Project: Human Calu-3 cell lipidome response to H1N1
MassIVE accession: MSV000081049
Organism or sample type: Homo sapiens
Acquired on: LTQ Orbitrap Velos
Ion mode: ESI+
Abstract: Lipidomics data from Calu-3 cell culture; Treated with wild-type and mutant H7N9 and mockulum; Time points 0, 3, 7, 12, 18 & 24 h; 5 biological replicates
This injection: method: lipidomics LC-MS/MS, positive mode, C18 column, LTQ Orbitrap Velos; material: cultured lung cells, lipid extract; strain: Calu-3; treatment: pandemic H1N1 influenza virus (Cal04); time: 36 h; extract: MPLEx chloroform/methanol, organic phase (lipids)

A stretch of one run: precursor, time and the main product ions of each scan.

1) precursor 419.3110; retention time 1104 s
| m/z | rel. int. |
|---|---|
| 149.0215 | 100 |
| 363.1667 | 10 |
| 109.1001 | 9 |
| 163.0138 | 9 |
| 117.0687 | 9 |
| 307.1073 | 9 |
| 124.9989 | 7 |
| 334.0149 | 7 |
| 106.8799 | 6 |
| 198.1121 | 6 |
| 189.8661 | 6 |
| 161.8346 | 6 |
| 106.0135 | 6 |

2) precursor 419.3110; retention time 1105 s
| m/z | rel. int. |
|---|---|
| 275.0373 | 100 |
| 127.0618 | 50 |
| 293.2262 | 45 |
| 401.3249 | 31 |
| 419.3067 | 20 |
| 149.0483 | 19 |
| 363.2516 | 17 |
| 402.1612 | 12 |
| 410.2744 | 9 |
| 265.3249 | 6 |
| 359.2044 | 5 |
| 341.2382 | 4 |
| 411.2039 | 4 |
| 299.2730 | 4 |

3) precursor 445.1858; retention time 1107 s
| m/z | rel. int. |
|---|---|
| 445.1848 | 100 |
| 389.1227 | 12 |
| 271.2024 | 12 |
| 279.1111 | 10 |
| 223.0491 | 9 |
| 215.1403 | 7 |
| 335.1732 | 5 |
| 333.0611 | 5 |
| 257.0309 | 4 |
| 159.0786 | 3 |
| 213.1613 | 2 |
| 193.0389 | 2 |
| 243.1716 | 2 |
| 297.1212 | 2 |

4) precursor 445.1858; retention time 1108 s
| m/z | rel. int. |
|---|---|
| 389.1880 | 100 |
| 335.1783 | 68 |
| 271.1875 | 31 |
| 241.1729 | 24 |
| 333.0831 | 20 |
| 279.1506 | 16 |
| 215.0687 | 16 |
| 353.2623 | 9 |
| 427.4153 | 7 |
| 159.0099 | 6 |
| 243.1411 | 5 |
| 429.1871 | 4 |
| 341.0715 | 4 |
| 428.5096 | 3 |

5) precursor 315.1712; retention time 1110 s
| m/z | rel. int. |
|---|---|
| 117.0275 | 100 |
| 297.1514 | 26 |
| 193.0454 | 20 |
| 195.1154 | 8 |
| 187.1574 | 5 |
| 121.0545 | 5 |
| 237.1223 | 4 |
| 269.2834 | 3 |
| 298.1983 | 2 |

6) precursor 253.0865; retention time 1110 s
| m/z | rel. int. |
|---|---|
| 168.9820 | 100 |
| 229.9209 | 72 |
| 108.9254 | 38 |
| 116.9666 | 31 |
| 195.0339 | 30 |
| 235.2021 | 23 |
| 193.0004 | 18 |
| 150.9538 | 18 |
| 239.9159 | 18 |
| 109.0999 | 17 |
| 211.0279 | 16 |
| 132.9618 | 16 |
| 207.2081 | 13 |
| 95.0844 | 13 |

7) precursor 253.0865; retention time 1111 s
| m/z | rel. int. |
|---|---|
| 235.1598 | 100 |
| 194.9614 | 49 |
| 210.9566 | 38 |
| 193.0121 | 27 |
| 217.1938 | 24 |
| 207.1815 | 22 |
| 151.1081 | 6 |
| 168.8852 | 6 |
| 177.0406 | 6 |
| 154.9804 | 5 |
| 135.0959 | 5 |
| 123.1654 | 5 |
| 179.0812 | 5 |
| 225.2338 | 4 |

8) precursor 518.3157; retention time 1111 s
| m/z | rel. int. |
|---|---|
| 146.9800 | 100 |
| 313.2701 | 80 |
| 459.2427 | 23 |
| 257.2445 | 4 |
| 104.1061 | 3 |
| 109.0998 | 2 |
| 95.0845 | 2 |

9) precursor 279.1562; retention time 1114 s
| m/z | rel. int. |
|---|---|
| 205.0390 | 100 |
| 261.2652 | 71 |
| 149.1090 | 18 |
| 243.1546 | 16 |
| 167.0600 | 14 |
| 219.0137 | 10 |
| 223.1785 | 9 |
| 221.1170 | 9 |
| 233.2146 | 6 |
| 194.1282 | 5 |
| 237.1514 | 5 |
| 178.2006 | 4 |
| 251.1646 | 4 |
| 99.0240 | 3 |

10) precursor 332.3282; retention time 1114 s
| m/z | rel. int. |
|---|---|
| 332.3273 | 100 |
| 119.0842 | 70 |
| 212.2346 | 18 |
| 290.2441 | 5 |
| 214.2501 | 3 |
| 240.2655 | 2 |
| 91.0533 | 1 |

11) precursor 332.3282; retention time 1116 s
| m/z | rel. int. |
|---|---|
| 212.1804 | 100 |
| 119.1274 | 57 |
| 290.3239 | 32 |
| 214.2545 | 23 |
| 315.2325 | 22 |
| 314.2470 | 17 |
| 296.1509 | 12 |
| 240.2758 | 8 |
| 297.1849 | 7 |
| 274.0687 | 6 |
| 303.6768 | 5 |
| 117.0111 | 5 |
| 247.1876 | 4 |
| 286.1417 | 4 |

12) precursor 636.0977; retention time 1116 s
| m/z | rel. int. |
|---|---|
| 573.0651 | 100 |
| 127.0738 | 89 |
| 109.0636 | 23 |
| 184.0711 | 22 |
| 99.0428 | 22 |
| 155.0685 | 21 |
| 580.2215 | 18 |
| 99.0791 | 14 |
| 173.0798 | 9 |
| 141.0892 | 8 |
| 133.0843 | 8 |
| 517.0372 | 8 |
| 579.2314 | 5 |
| 415.7613 | 4 |

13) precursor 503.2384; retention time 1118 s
| m/z | rel. int. |
|---|---|
| 486.3728 | 100 |
| 485.3152 | 38 |
| 362.3009 | 21 |
| 494.7485 | 11 |
| 443.1721 | 8 |
| 445.3342 | 8 |
| 467.4343 | 7 |
| 383.2196 | 6 |
| 447.1541 | 6 |
| 284.2971 | 5 |
| 431.5229 | 5 |
| 421.3374 | 5 |
| 281.0435 | 4 |
| 371.2386 | 4 |

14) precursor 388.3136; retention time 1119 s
| m/z | rel. int. |
|---|---|
| 269.2445 | 100 |
| 223.0487 | 25 |
| 133.0846 | 13 |
| 333.0598 | 8 |
| 279.1101 | 7 |
| 297.1226 | 6 |
| 159.0791 | 4 |
| 177.1103 | 3 |
| 255.2296 | 3 |
| 128.9528 | 3 |
| 299.1266 | 3 |
| 255.2496 | 3 |
| 345.7151 | 3 |
| 238.0317 | 3 |

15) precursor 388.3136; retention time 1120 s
| m/z | rel. int. |
|---|---|
| 371.1887 | 100 |
| 269.1933 | 35 |
| 370.3056 | 17 |
| 343.1448 | 9 |
| 379.2788 | 8 |
| 255.1333 | 6 |
| 352.2152 | 6 |
| 333.2354 | 5 |
| 331.2731 | 4 |
| 371.9275 | 4 |
| 360.2997 | 3 |
| 270.0811 | 3 |
| 344.8652 | 3 |
| 302.9078 | 3 |

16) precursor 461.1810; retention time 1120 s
| m/z | rel. int. |
|---|---|
| 433.1490 | 100 |
| 244.9944 | 33 |
| 377.0872 | 22 |
| 147.1151 | 21 |
| 321.0250 | 19 |
| 223.0491 | 15 |
| 215.1404 | 10 |
| 279.1112 | 10 |
| 271.2024 | 9 |
| 159.0784 | 4 |
| 405.1187 | 4 |
| 163.0137 | 4 |
| 189.1614 | 2 |
| 193.0388 | 2 |

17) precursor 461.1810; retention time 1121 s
| m/z | rel. int. |
|---|---|
| 433.1661 | 100 |
| 405.1190 | 17 |
| 335.1917 | 14 |
| 271.1434 | 4 |
| 241.2314 | 2 |

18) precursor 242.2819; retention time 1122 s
| m/z | rel. int. |
|---|---|
| 224.0878 | 100 |
| 225.1768 | 36 |
| 196.1926 | 32 |
| 214.1181 | 16 |
| 182.0486 | 9 |
| 209.1936 | 6 |
| 197.0143 | 5 |
| 116.0124 | 5 |
| 195.1565 | 5 |
| 163.1289 | 5 |
| 136.0783 | 3 |
| 128.1132 | 3 |
| 199.8886 | 3 |
| 198.8649 | 3 |

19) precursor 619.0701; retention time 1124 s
| m/z | rel. int. |
|---|---|
| 127.0739 | 100 |
| 573.0646 | 100 |
| 109.0636 | 38 |
| 99.0430 | 23 |
| 155.0684 | 17 |
| 517.0391 | 16 |
| 99.0794 | 12 |
| 173.0786 | 8 |

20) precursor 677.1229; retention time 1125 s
| m/z | rel. int. |
|---|---|
| 515.3124 | 100 |
| 184.0709 | 51 |
| 106.8758 | 6 |
| 462.0097 | 5 |
| 633.0295 | 5 |
| 189.9619 | 5 |
| 208.1773 | 4 |
| 223.7745 | 4 |
| 266.8725 | 4 |

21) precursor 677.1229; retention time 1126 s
| m/z | rel. int. |
|---|---|
| 659.4508 | 100 |
| 515.4242 | 91 |
| 658.7846 | 79 |
| 620.1619 | 43 |
| 612.8533 | 38 |
| 617.3075 | 34 |
| 621.4692 | 27 |
| 592.4111 | 27 |
| 619.1959 | 26 |
| 616.2493 | 26 |
| 530.9184 | 25 |
| 589.8958 | 25 |
| 632.6562 | 22 |
| 614.3290 | 22 |

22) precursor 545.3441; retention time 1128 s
| m/z | rel. int. |
|---|---|
| 528.2933 | 100 |
| 485.1741 | 69 |
| 527.3417 | 54 |
| 487.1906 | 35 |
| 502.4044 | 27 |
| 482.1662 | 26 |
| 460.0518 | 26 |
| 283.2983 | 21 |
| 513.1855 | 21 |
| 501.1623 | 16 |
| 284.1942 | 15 |
| 510.3628 | 15 |
| 486.1149 | 15 |
| 441.2555 | 15 |

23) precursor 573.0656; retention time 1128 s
| m/z | rel. int. |
|---|---|
| 109.0636 | 100 |
| 184.0711 | 97 |
| 127.0739 | 34 |
| 517.0390 | 31 |
| 167.9776 | 23 |
| 429.2312 | 15 |
| 511.2146 | 15 |
| 573.0671 | 11 |
| 185.9879 | 11 |
| 95.0480 | 7 |
| 133.0836 | 7 |
| 512.2150 | 6 |
| 124.9362 | 5 |
| 415.5042 | 4 |

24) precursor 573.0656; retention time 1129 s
| m/z | rel. int. |
|---|---|
| 555.4457 | 100 |
| 488.3424 | 66 |
| 554.3943 | 44 |
| 184.0089 | 32 |
| 516.9314 | 24 |
| 556.5037 | 22 |
| 564.5010 | 20 |
| 513.3524 | 18 |
| 512.4005 | 17 |
| 511.3773 | 13 |
| 515.3487 | 13 |
| 531.2948 | 13 |
| 428.2463 | 12 |
| 514.3447 | 11 |

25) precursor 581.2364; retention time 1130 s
| m/z | rel. int. |
|---|---|
| 525.1846 | 100 |
| 563.1479 | 16 |
| 526.2056 | 11 |
| 564.4556 | 7 |
| 565.2343 | 5 |
| 534.3816 | 4 |
| 520.6904 | 3 |
| 535.3273 | 3 |
| 523.2151 | 3 |
| 521.4990 | 2 |
| 496.2229 | 2 |
| 536.3069 | 2 |
| 469.2072 | 2 |

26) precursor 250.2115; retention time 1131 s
| m/z | rel. int. |
|---|---|
| 250.2111 | 100 |
| 241.9845 | 20 |
| 223.9739 | 6 |
| 232.0730 | 3 |
| 164.9187 | 3 |
| 193.0923 | 1 |
| 204.1340 | 1 |
| 90.8867 | 1 |
| 231.8725 | 1 |
| 192.0335 | 1 |
| 189.8238 | 1 |
| 141.9623 | 1 |

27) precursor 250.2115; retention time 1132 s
| m/z | rel. int. |
|---|---|
| 232.1821 | 100 |
| 233.1403 | 27 |
| 215.2595 | 17 |
| 208.1723 | 12 |
| 80.1103 | 12 |
| 136.0898 | 9 |
| 176.1860 | 9 |
| 194.1657 | 8 |
| 206.0230 | 8 |
| 173.1836 | 5 |
| 107.9740 | 5 |
| 205.0483 | 5 |
| 152.0164 | 5 |
| 145.0146 | 4 |

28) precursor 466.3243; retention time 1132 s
| m/z | rel. int. |
|---|---|
| 466.3232 | 100 |
| 104.1059 | 29 |
| 240.0965 | 13 |
| 184.0710 | 9 |
| 181.0238 | 8 |
| 124.9985 | 3 |

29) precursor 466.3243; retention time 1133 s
| m/z | rel. int. |
|---|---|
| 466.3242 | 100 |
| 449.3275 | 19 |
| 240.1512 | 17 |
| 448.3373 | 16 |
| 181.0253 | 9 |
| 407.3276 | 5 |
| 421.5029 | 5 |
| 184.1521 | 4 |
| 381.1386 | 4 |
| 406.1326 | 3 |
| 447.5284 | 3 |
| 312.2947 | 2 |
| 125.0372 | 2 |
| 408.4748 | 2 |

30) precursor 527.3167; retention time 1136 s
| m/z | rel. int. |
|---|---|
| 191.1405 | 100 |
| 135.0788 | 25 |
| 149.0941 | 11 |
| 163.1462 | 7 |

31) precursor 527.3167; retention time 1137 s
| m/z | rel. int. |
|---|---|
| 510.3232 | 100 |
| 398.1049 | 47 |
| 454.2187 | 45 |
| 191.0653 | 35 |
| 509.2840 | 18 |
| 484.2014 | 5 |
| 518.4862 | 5 |
| 483.2289 | 3 |
| 469.3217 | 3 |
| 135.0035 | 3 |
| 467.1801 | 2 |

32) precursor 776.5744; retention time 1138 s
| m/z | rel. int. |
|---|---|
| 591.6260 | 100 |
| 759.5292 | 61 |
| 716.9075 | 17 |
| 436.2551 | 8 |
| 184.0309 | 7 |
| 733.5067 | 7 |
| 257.1503 | 6 |
| 758.8866 | 6 |
| 732.3192 | 6 |
| 520.4483 | 5 |
| 437.4316 | 5 |
| 462.4554 | 4 |
| 561.5065 | 4 |
| 392.2565 | 4 |

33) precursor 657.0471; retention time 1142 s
| m/z | rel. int. |
|---|---|
| 657.0460 | 100 |
| 390.9875 | 31 |
| 572.2653 | 26 |
| 544.1890 | 11 |
| 133.0845 | 10 |
| 511.2063 | 9 |
| 283.2648 | 9 |
| 240.1502 | 7 |
| 479.7300 | 7 |
| 616.3213 | 7 |
| 252.0143 | 6 |
| 395.6731 | 6 |
| 600.2516 | 6 |
| 506.5894 | 6 |

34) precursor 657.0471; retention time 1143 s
| m/z | rel. int. |
|---|---|
| 639.2216 | 100 |
| 572.1687 | 63 |
| 600.3564 | 30 |
| 596.8776 | 24 |
| 648.1193 | 21 |
| 543.0940 | 18 |
| 601.3373 | 17 |
| 434.2784 | 16 |
| 558.4695 | 14 |
| 391.0471 | 14 |
| 296.0976 | 14 |
| 598.2911 | 14 |
| 561.2843 | 14 |
| 644.8575 | 13 |

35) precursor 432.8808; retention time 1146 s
| m/z | rel. int. |
|---|---|
| 320.9025 | 100 |
| 322.8964 | 76 |
| 318.8935 | 14 |
| 377.0783 | 13 |
| 415.2259 | 10 |
| 210.9719 | 9 |
| 208.9980 | 6 |
| 414.2230 | 5 |
| 215.1370 | 2 |
| 279.1985 | 2 |

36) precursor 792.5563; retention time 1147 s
| m/z | rel. int. |
|---|---|
| 607.5314 | 100 |
| 705.5027 | 66 |
| 775.5253 | 57 |
| 733.6792 | 20 |
| 732.6390 | 17 |
| 731.5031 | 14 |
| 774.3080 | 13 |
| 426.2414 | 12 |
| 689.5574 | 10 |
| 593.4855 | 10 |
| 707.2992 | 9 |
| 741.6154 | 9 |
| 368.8627 | 8 |
| 736.2219 | 8 |

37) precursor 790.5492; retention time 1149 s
| m/z | rel. int. |
|---|---|
| 605.6185 | 100 |
| 773.6202 | 91 |
| 591.4133 | 21 |
| 315.2134 | 9 |
| 772.1085 | 6 |
| 603.6677 | 5 |
| 754.9175 | 4 |
| 597.6257 | 4 |
| 273.0984 | 4 |
| 547.6285 | 3 |
| 731.4792 | 3 |
| 708.2719 | 3 |
| 714.8927 | 3 |
| 265.2218 | 3 |

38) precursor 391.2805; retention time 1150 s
| m/z | rel. int. |
|---|---|
| 279.0813 | 100 |
| 148.9460 | 78 |
| 113.0968 | 28 |
| 261.1612 | 24 |
| 166.9792 | 24 |
| 373.2852 | 11 |
| 71.0720 | 8 |

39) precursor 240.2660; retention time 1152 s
| m/z | rel. int. |
|---|---|
| 222.1597 | 100 |
| 223.1184 | 67 |
| 204.0934 | 20 |
| 179.9525 | 16 |
| 181.1972 | 15 |
| 178.0959 | 11 |
| 196.0623 | 11 |
| 195.0886 | 11 |
| 166.1018 | 10 |
| 140.0990 | 8 |
| 205.1855 | 8 |
| 128.0917 | 8 |
| 156.1981 | 5 |
| 121.1135 | 5 |

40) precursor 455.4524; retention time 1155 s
| m/z | rel. int. |
|---|---|
| 228.1736 | 100 |
| 314.3316 | 56 |
| 437.3842 | 52 |
| 438.3605 | 15 |
| 395.2882 | 11 |
| 313.2898 | 10 |
| 373.2669 | 7 |
| 335.4170 | 7 |
| 423.2649 | 6 |
| 228.8464 | 6 |
| 350.3868 | 5 |
| 343.1450 | 5 |
| 409.3178 | 5 |
| 447.3896 | 5 |

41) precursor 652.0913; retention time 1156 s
| m/z | rel. int. |
|---|---|
| 143.0685 | 100 |
| 115.0741 | 48 |
| 171.0630 | 22 |
| 547.0501 | 7 |
| 125.0578 | 4 |

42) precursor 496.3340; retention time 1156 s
| m/z | rel. int. |
|---|---|
| 184.0711 | 100 |
| 104.1059 | 55 |
| 496.3336 | 20 |
| 478.3232 | 10 |
| 313.2701 | 3 |
| 258.1072 | 3 |

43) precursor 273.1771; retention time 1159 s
| m/z | rel. int. |
|---|---|
| 255.1747 | 100 |
| 241.1042 | 31 |
| 215.0941 | 22 |
| 185.9129 | 15 |
| 242.2668 | 14 |
| 189.1550 | 14 |
| 253.1197 | 13 |
| 194.9066 | 11 |
| 243.2636 | 11 |
| 135.0535 | 10 |
| 229.1054 | 10 |
| 210.8396 | 10 |
| 80.9910 | 8 |
| 213.1999 | 7 |

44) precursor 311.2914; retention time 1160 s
| m/z | rel. int. |
|---|---|
| 151.0791 | 100 |
| 293.2393 | 71 |
| 275.2621 | 64 |
| 165.1270 | 55 |
| 233.1703 | 35 |
| 123.1221 | 27 |
| 251.2329 | 26 |
| 191.1757 | 24 |
| 137.0903 | 22 |
| 205.1887 | 20 |
| 109.1392 | 18 |
| 207.1139 | 16 |
| 125.0993 | 14 |
| 135.0725 | 13 |

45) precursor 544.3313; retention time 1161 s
| m/z | rel. int. |
|---|---|
| 485.2584 | 100 |
| 146.9802 | 53 |
| 544.3309 | 35 |
| 339.2857 | 24 |
| 104.1060 | 9 |
| 361.2677 | 4 |

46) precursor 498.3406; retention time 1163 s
| m/z | rel. int. |
|---|---|
| 184.0711 | 100 |
| 104.1059 | 42 |
| 185.0746 | 40 |
| 186.0754 | 31 |
| 498.3387 | 19 |
| 105.1091 | 14 |
| 480.3289 | 10 |
| 365.0161 | 9 |
| 337.0221 | 5 |
| 160.0586 | 2 |

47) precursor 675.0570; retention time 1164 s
| m/z | rel. int. |
|---|---|
| 675.0557 | 100 |
| 563.1473 | 68 |
| 657.0458 | 55 |
| 619.2102 | 45 |
| 184.0711 | 41 |
| 283.0157 | 37 |
| 562.1526 | 28 |
| 618.2151 | 26 |
| 104.1059 | 13 |
| 507.0859 | 13 |
| 393.3319 | 12 |
| 561.1469 | 11 |
| 389.1419 | 11 |
| 333.0768 | 9 |

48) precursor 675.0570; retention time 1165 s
| m/z | rel. int. |
|---|---|
| 657.0419 | 100 |
| 619.3219 | 20 |
| 618.2559 | 19 |
| 615.3182 | 4 |
| 617.3027 | 3 |
| 643.1075 | 3 |
| 658.3004 | 2 |
| 283.0280 | 2 |
| 616.4824 | 2 |

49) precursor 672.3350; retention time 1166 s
| m/z | rel. int. |
|---|---|
| 655.4143 | 100 |
| 654.5013 | 31 |
| 617.3042 | 18 |
| 636.3409 | 6 |
| 645.2103 | 6 |
| 459.3955 | 6 |
| 626.4467 | 5 |
| 447.3816 | 5 |
| 608.2923 | 5 |
| 613.3791 | 5 |
| 530.4895 | 5 |
| 629.1956 | 5 |
| 444.2370 | 4 |
| 353.2061 | 4 |

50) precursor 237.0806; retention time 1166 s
| m/z | rel. int. |
|---|---|
| 195.0339 | 100 |
| 116.9668 | 93 |
| 134.9771 | 12 |
| 237.0806 | 4 |
| 152.9875 | 3 |

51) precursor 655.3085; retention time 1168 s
| m/z | rel. int. |
|---|---|
| 543.1844 | 100 |
| 599.2463 | 89 |
| 363.1682 | 47 |
| 655.3075 | 25 |
| 419.2301 | 13 |
| 487.1225 | 8 |
| 307.1059 | 8 |
| 181.0239 | 7 |

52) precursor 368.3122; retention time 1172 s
| m/z | rel. int. |
|---|---|
| 106.0851 | 100 |
| 368.3117 | 42 |
| 307.2596 | 16 |
| 350.3010 | 6 |
| 198.0606 | 3 |
| 197.0571 | 3 |

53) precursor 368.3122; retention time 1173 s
| m/z | rel. int. |
|---|---|
| 350.2911 | 100 |
| 106.0058 | 88 |
| 327.1327 | 85 |
| 307.2358 | 53 |
| 351.2234 | 27 |
| 88.0343 | 13 |
| 310.0188 | 10 |
| 325.9506 | 10 |
| 333.1546 | 10 |
| 336.2895 | 9 |
| 309.0854 | 7 |
| 341.0795 | 5 |
| 308.2906 | 4 |
| 251.2403 | 2 |

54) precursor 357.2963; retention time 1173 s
| m/z | rel. int. |
|---|---|
| 316.8546 | 100 |
| 115.0377 | 46 |
| 341.0141 | 38 |
| 267.9648 | 37 |
| 326.8498 | 23 |
| 324.9825 | 10 |
| 339.2253 | 8 |
| 287.0038 | 8 |
| 105.0328 | 6 |
| 282.2760 | 5 |
| 133.0478 | 5 |
| 227.9225 | 5 |
| 117.0683 | 4 |
| 339.0080 | 4 |

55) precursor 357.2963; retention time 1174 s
| m/z | rel. int. |
|---|---|
| 340.9912 | 100 |
| 245.1483 | 45 |
| 339.2665 | 38 |
| 114.9880 | 15 |
| 227.0770 | 13 |
| 325.2346 | 11 |
| 340.0856 | 10 |
| 133.0803 | 9 |
| 113.1096 | 6 |
| 237.1301 | 6 |
| 321.2706 | 5 |
| 301.1761 | 4 |
| 297.1559 | 4 |
| 327.1456 | 4 |

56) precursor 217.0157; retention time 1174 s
| m/z | rel. int. |
|---|---|
| 217.0153 | 100 |
| 155.0684 | 25 |
| 173.0788 | 15 |
| 177.0062 | 8 |
| 111.0430 | 7 |
| 114.0901 | 6 |
| 157.0950 | 4 |
| 138.9909 | 3 |
| 199.0958 | 2 |
| 161.1303 | 2 |
| 187.0018 | 2 |
| 175.9835 | 2 |
| 133.0994 | 2 |
| 147.1156 | 2 |

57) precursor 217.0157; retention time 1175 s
| m/z | rel. int. |
|---|---|
| 157.0253 | 100 |
| 199.1990 | 33 |
| 176.1396 | 32 |
| 173.1432 | 25 |
| 114.1181 | 9 |
| 174.9921 | 9 |
| 158.0637 | 8 |
| 119.1249 | 7 |
| 135.1499 | 6 |
| 189.1743 | 6 |
| 161.1906 | 5 |
| 172.1546 | 4 |
| 187.9733 | 4 |
| 125.1223 | 3 |

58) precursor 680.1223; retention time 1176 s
| m/z | rel. int. |
|---|---|
| 662.5455 | 100 |
| 518.3292 | 77 |
| 661.4910 | 37 |
| 663.4581 | 25 |
| 634.8248 | 23 |
| 621.2692 | 20 |
| 645.3640 | 15 |
| 544.3210 | 14 |
| 623.1886 | 13 |
| 491.4571 | 11 |
| 184.1004 | 9 |
| 529.4597 | 9 |
| 530.5349 | 8 |
| 644.4907 | 8 |

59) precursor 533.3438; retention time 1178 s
| m/z | rel. int. |
|---|---|
| 392.2830 | 100 |
| 193.0986 | 13 |
| 376.1706 | 11 |
| 432.2318 | 10 |
| 103.0378 | 10 |
| 391.2798 | 9 |
| 146.9798 | 7 |
| 105.0324 | 6 |
| 375.1652 | 6 |
| 95.0846 | 4 |
| 121.0996 | 4 |
| 474.2589 | 4 |
| 488.2960 | 4 |
| 333.2901 | 3 |

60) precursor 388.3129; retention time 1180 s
| m/z | rel. int. |
|---|---|
| 371.1570 | 100 |
| 370.1858 | 53 |
| 269.2610 | 36 |
| 347.2756 | 34 |
| 328.2142 | 18 |
| 325.2467 | 10 |
| 378.7663 | 7 |
| 314.2623 | 7 |
| 259.1938 | 6 |
| 260.1112 | 6 |
| 372.3168 | 6 |
| 343.2022 | 6 |
| 353.1190 | 5 |
| 197.1776 | 5 |

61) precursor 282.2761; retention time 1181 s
| m/z | rel. int. |
|---|---|
| 265.2712 | 100 |
| 264.2747 | 64 |
| 252.3102 | 53 |
| 247.2953 | 48 |
| 222.0755 | 9 |
| 109.0383 | 8 |
| 149.1589 | 6 |
| 167.1656 | 5 |
| 121.0899 | 4 |
| 181.0934 | 3 |
| 81.0671 | 3 |
| 135.0930 | 3 |
| 212.1295 | 3 |
| 239.0924 | 3 |

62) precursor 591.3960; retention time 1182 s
| m/z | rel. int. |
|---|---|
| 351.1313 | 100 |
| 505.2232 | 18 |
| 133.0849 | 16 |
| 95.0844 | 8 |
| 184.0720 | 7 |
| 121.0991 | 6 |
| 414.0685 | 6 |
| 445.8056 | 5 |
| 287.9574 | 5 |
| 186.2156 | 5 |
| 373.6523 | 5 |
| 176.1729 | 5 |
| 164.9179 | 4 |
| 304.0538 | 4 |

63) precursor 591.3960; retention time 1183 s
| m/z | rel. int. |
|---|---|
| 533.3586 | 100 |
| 471.1910 | 46 |
| 574.4484 | 45 |
| 573.3275 | 29 |
| 367.3426 | 13 |
| 472.2270 | 12 |
| 532.5535 | 7 |
| 428.3900 | 5 |
| 582.7698 | 4 |
| 531.3885 | 4 |
| 555.6450 | 4 |
| 562.1185 | 3 |
| 575.5737 | 3 |
| 556.5493 | 3 |

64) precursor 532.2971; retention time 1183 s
| m/z | rel. int. |
|---|---|
| 391.2796 | 100 |
| 103.0378 | 19 |
| 431.2289 | 16 |
| 473.2576 | 11 |
| 375.1676 | 11 |
| 146.9799 | 8 |
| 487.2914 | 7 |
| 157.0479 | 4 |
| 332.2920 | 3 |
| 121.0999 | 3 |
| 271.2386 | 3 |
| 135.1149 | 2 |

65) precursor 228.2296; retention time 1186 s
| m/z | rel. int. |
|---|---|
| 210.0432 | 100 |
| 211.1207 | 87 |
| 128.0187 | 36 |
| 172.0532 | 35 |
| 192.0760 | 25 |
| 125.9212 | 21 |
| 185.9744 | 16 |
| 193.2364 | 16 |
| 101.9829 | 15 |
| 183.0056 | 11 |
| 112.0822 | 10 |
| 200.2053 | 9 |
| 222.1943 | 9 |
| 184.1731 | 7 |

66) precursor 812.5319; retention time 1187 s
| m/z | rel. int. |
|---|---|
| 725.5681 | 100 |
| 207.8813 | 87 |
| 605.5480 | 85 |
| 714.5531 | 73 |
| 627.6188 | 52 |
| 753.7969 | 13 |
| 794.4990 | 10 |
| 752.7141 | 7 |
| 584.2314 | 7 |
| 776.4323 | 6 |
| 727.3846 | 6 |
| 454.2221 | 6 |
| 795.4269 | 4 |
| 645.6107 | 4 |

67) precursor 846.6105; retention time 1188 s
| m/z | rel. int. |
|---|---|
| 661.7216 | 100 |
| 828.5867 | 21 |
| 759.5544 | 11 |
| 761.3934 | 6 |
| 618.1230 | 6 |
| 659.5652 | 6 |
| 564.2473 | 5 |
| 639.6086 | 5 |
| 786.6812 | 5 |
| 753.3569 | 5 |
| 518.3750 | 4 |
| 660.7401 | 4 |
| 689.6013 | 4 |
| 788.5503 | 4 |

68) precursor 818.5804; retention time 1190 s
| m/z | rel. int. |
|---|---|
| 184.0709 | 100 |
| 731.4822 | 19 |
| 179.2119 | 7 |
| 626.7357 | 7 |
| 95.0609 | 7 |
| 126.0465 | 6 |
| 500.9611 | 6 |
| 135.0947 | 6 |
| 520.0590 | 6 |
| 525.3006 | 6 |
| 631.8459 | 6 |
| 165.1837 | 5 |
| 253.8296 | 5 |

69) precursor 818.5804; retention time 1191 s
| m/z | rel. int. |
|---|---|
| 633.7028 | 100 |
| 800.4481 | 71 |
| 801.8979 | 27 |
| 759.8204 | 25 |
| 757.3999 | 21 |
| 471.0962 | 19 |
| 731.6501 | 15 |
| 590.2428 | 15 |
| 559.5074 | 15 |
| 762.2749 | 15 |
| 782.5319 | 14 |
| 733.4104 | 14 |
| 611.5587 | 13 |
| 498.5655 | 12 |

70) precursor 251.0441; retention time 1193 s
| m/z | rel. int. |
|---|---|
| 233.2223 | 100 |
| 175.0716 | 36 |
| 215.1492 | 21 |
| 193.1699 | 17 |
| 191.1581 | 15 |
| 117.1448 | 14 |
| 195.2299 | 11 |
| 187.1403 | 11 |
| 151.1015 | 9 |
| 149.1831 | 8 |
| 179.1284 | 8 |
| 177.0626 | 7 |
| 113.1026 | 7 |
| 222.2112 | 6 |

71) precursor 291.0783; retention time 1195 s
| m/z | rel. int. |
|---|---|
| 273.1814 | 100 |
| 179.1679 | 32 |
| 235.1773 | 23 |
| 245.2396 | 19 |
| 274.2158 | 13 |
| 231.1750 | 10 |
| 228.2859 | 10 |
| 233.1999 | 8 |
| 151.1451 | 7 |
| 263.1967 | 7 |
| 175.2114 | 6 |
| 247.0232 | 5 |
| 246.2076 | 5 |
| 165.1601 | 5 |

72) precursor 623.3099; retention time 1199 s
| m/z | rel. int. |
|---|---|
| 443.2672 | 100 |
| 605.3178 | 13 |
| 282.9935 | 9 |
| 477.4106 | 4 |
| 381.2263 | 3 |

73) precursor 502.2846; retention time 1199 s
| m/z | rel. int. |
|---|---|
| 339.2855 | 100 |
| 459.2431 | 76 |
| 164.0065 | 58 |
| 120.9648 | 47 |
| 361.2673 | 12 |
| 502.2814 | 7 |
| 145.9960 | 5 |
| 195.0005 | 3 |
| 441.2332 | 2 |

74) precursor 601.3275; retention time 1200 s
| m/z | rel. int. |
|---|---|
| 262.0477 | 100 |
| 184.0705 | 95 |
| 219.1717 | 89 |
| 273.1769 | 61 |
| 282.1043 | 50 |
| 263.0483 | 38 |
| 133.0848 | 38 |
| 248.9645 | 35 |
| 341.3017 | 35 |
| 163.1098 | 32 |
| 107.0482 | 30 |
| 98.9830 | 29 |
| 335.0653 | 19 |
| 173.0186 | 19 |

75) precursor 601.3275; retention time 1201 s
| m/z | rel. int. |
|---|---|
| 601.3243 | 100 |
| 583.3170 | 92 |
| 584.4603 | 38 |
| 543.3216 | 27 |
| 528.3369 | 27 |
| 341.3235 | 23 |
| 516.6573 | 22 |
| 388.1790 | 21 |
| 262.0667 | 20 |
| 565.3162 | 19 |
| 556.4176 | 18 |
| 545.2150 | 18 |
| 184.0658 | 18 |
| 527.1237 | 17 |

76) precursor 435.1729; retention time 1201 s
| m/z | rel. int. |
|---|---|
| 224.9761 | 100 |
| 435.1722 | 63 |
| 98.9832 | 53 |
| 433.1562 | 20 |
| 210.9474 | 16 |
| 223.9755 | 8 |
| 208.9506 | 6 |
| 212.9443 | 5 |
| 228.9997 | 5 |
| 431.1414 | 4 |
| 207.9728 | 4 |
| 208.9812 | 3 |
| 207.1720 | 3 |
| 183.0395 | 3 |

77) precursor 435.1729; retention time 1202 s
| m/z | rel. int. |
|---|---|
| 322.8964 | 100 |
| 320.9183 | 31 |
| 324.8817 | 27 |
| 379.1632 | 11 |
| 417.3983 | 10 |
| 229.0404 | 9 |
| 210.9486 | 9 |
| 433.2942 | 4 |
| 212.9907 | 4 |
| 208.9588 | 3 |
| 415.2455 | 3 |
| 321.6641 | 2 |

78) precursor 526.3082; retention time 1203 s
| m/z | rel. int. |
|---|---|
| 184.0710 | 100 |
| 104.1058 | 68 |
| 133.0843 | 67 |
| 106.0486 | 55 |
| 341.3013 | 34 |
| 185.0746 | 26 |
| 186.0753 | 23 |
| 120.9647 | 12 |
| 415.2169 | 11 |
| 177.1099 | 11 |
| 167.9782 | 10 |
| 155.0084 | 9 |
| 363.2846 | 8 |
| 483.2355 | 7 |

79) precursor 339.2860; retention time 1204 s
| m/z | rel. int. |
|---|---|
| 339.2852 | 100 |
| 95.0845 | 14 |
| 135.1152 | 14 |
| 121.0998 | 12 |
| 97.1001 | 10 |
| 109.1000 | 9 |
| 149.1306 | 7 |
| 265.2493 | 6 |
| 107.0844 | 5 |
| 247.2390 | 5 |
| 111.1156 | 5 |
| 123.1155 | 4 |
| 163.1462 | 4 |
| 93.0689 | 3 |

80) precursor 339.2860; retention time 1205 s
| m/z | rel. int. |
|---|---|
| 321.2288 | 100 |
| 265.2740 | 64 |
| 247.1711 | 27 |
| 303.2220 | 19 |
| 279.0506 | 15 |
| 322.0621 | 15 |
| 273.3315 | 11 |
| 283.2070 | 11 |
| 109.0804 | 10 |
| 281.2050 | 9 |
| 151.1013 | 9 |
| 293.2443 | 8 |
| 153.1360 | 8 |
| 282.1915 | 8 |

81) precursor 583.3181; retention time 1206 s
| m/z | rel. int. |
|---|---|
| 155.0085 | 100 |
| 341.3010 | 60 |
| 98.9832 | 15 |
| 95.0843 | 10 |
| 109.1003 | 8 |
| 317.0610 | 5 |
| 243.0237 | 5 |
| 97.1004 | 5 |
| 123.1162 | 4 |
| 498.2593 | 4 |
| 267.2631 | 3 |
| 354.0537 | 3 |
| 176.9179 | 3 |
| 271.8796 | 3 |

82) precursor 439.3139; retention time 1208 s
| m/z | rel. int. |
|---|---|
| 421.2525 | 100 |
| 422.4034 | 39 |
| 395.2806 | 26 |
| 326.8743 | 19 |
| 324.9835 | 17 |
| 379.2102 | 15 |
| 341.2013 | 13 |
| 381.2017 | 12 |
| 403.3654 | 11 |
| 339.3572 | 8 |
| 239.2415 | 8 |
| 267.2271 | 7 |
| 321.1378 | 7 |
| 365.1310 | 7 |

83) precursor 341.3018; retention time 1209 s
| m/z | rel. int. |
|---|---|
| 323.1310 | 100 |
| 221.1181 | 39 |
| 285.2334 | 26 |
| 267.2303 | 18 |
| 295.2260 | 15 |
| 299.1610 | 13 |
| 95.0681 | 12 |
| 281.2612 | 12 |
| 324.2403 | 10 |
| 105.0505 | 9 |
| 81.0741 | 9 |
| 237.0748 | 9 |
| 111.1460 | 9 |
| 219.1756 | 6 |

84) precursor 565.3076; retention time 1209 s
| m/z | rel. int. |
|---|---|
| 155.0085 | 100 |
| 341.3010 | 69 |
| 98.9831 | 31 |
| 95.0845 | 16 |
| 225.0127 | 15 |
| 193.0985 | 11 |
| 109.1000 | 10 |
| 109.0272 | 9 |
| 123.1154 | 7 |
| 97.1001 | 5 |
| 133.0842 | 4 |
| 281.0393 | 3 |
| 507.1415 | 3 |
| 427.3316 | 3 |

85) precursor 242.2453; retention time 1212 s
| m/z | rel. int. |
|---|---|
| 224.1571 | 100 |
| 225.1130 | 19 |
| 200.1138 | 15 |
| 184.1690 | 11 |
| 142.1089 | 7 |
| 197.1471 | 7 |
| 214.2064 | 6 |
| 206.1077 | 5 |
| 130.0969 | 5 |
| 57.0829 | 4 |
| 125.0356 | 4 |
| 139.1078 | 4 |
| 218.8128 | 3 |
| 210.1866 | 3 |

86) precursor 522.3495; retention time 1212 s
| m/z | rel. int. |
|---|---|
| 184.0711 | 100 |
| 104.1059 | 46 |
| 522.3484 | 16 |
| 504.3385 | 9 |
| 339.2855 | 3 |
| 258.1069 | 2 |

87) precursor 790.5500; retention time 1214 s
| m/z | rel. int. |
|---|---|
| 605.5513 | 100 |
| 773.6716 | 14 |
| 591.5072 | 12 |
| 606.2751 | 10 |
| 692.3401 | 7 |
| 747.5073 | 6 |
| 233.0994 | 5 |
| 465.2399 | 5 |
| 562.4131 | 4 |
| 762.4501 | 4 |
| 732.2897 | 4 |
| 731.5562 | 3 |
| 593.1193 | 3 |
| 746.1744 | 3 |

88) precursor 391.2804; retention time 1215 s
| m/z | rel. int. |
|---|---|
| 279.0704 | 100 |
| 148.9021 | 86 |
| 113.0316 | 34 |
| 260.9401 | 28 |
| 166.9329 | 20 |
| 373.2747 | 8 |
| 374.2282 | 3 |

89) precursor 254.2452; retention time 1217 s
| m/z | rel. int. |
|---|---|
| 237.2371 | 100 |
| 219.1841 | 57 |
| 236.1393 | 16 |
| 212.1443 | 6 |
| 195.2489 | 5 |
| 198.2172 | 5 |
| 149.1758 | 4 |
| 194.1106 | 3 |
| 156.1426 | 3 |
| 142.1514 | 3 |
| 137.0746 | 3 |
| 196.0931 | 3 |
| 184.1429 | 3 |
| 128.1291 | 2 |

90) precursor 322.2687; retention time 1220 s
| m/z | rel. int. |
|---|---|
| 305.2210 | 100 |
| 304.2056 | 90 |
| 277.2307 | 46 |
| 238.1094 | 19 |
| 247.1624 | 15 |
| 263.1616 | 13 |
| 246.2528 | 13 |
| 286.2517 | 13 |
| 287.3031 | 12 |
| 210.8336 | 11 |
| 294.2347 | 11 |
| 223.9677 | 10 |
| 260.2326 | 10 |
| 231.1474 | 9 |

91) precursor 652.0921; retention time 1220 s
| m/z | rel. int. |
|---|---|
| 219.1715 | 100 |
| 184.0710 | 60 |
| 220.1749 | 55 |
| 596.2540 | 28 |
| 143.0685 | 22 |
| 163.1096 | 13 |
| 115.0741 | 10 |
| 540.1894 | 7 |
| 171.0625 | 6 |
| 595.2509 | 5 |
| 164.1135 | 5 |
| 133.0849 | 4 |
| 128.9523 | 2 |
| 125.0575 | 2 |
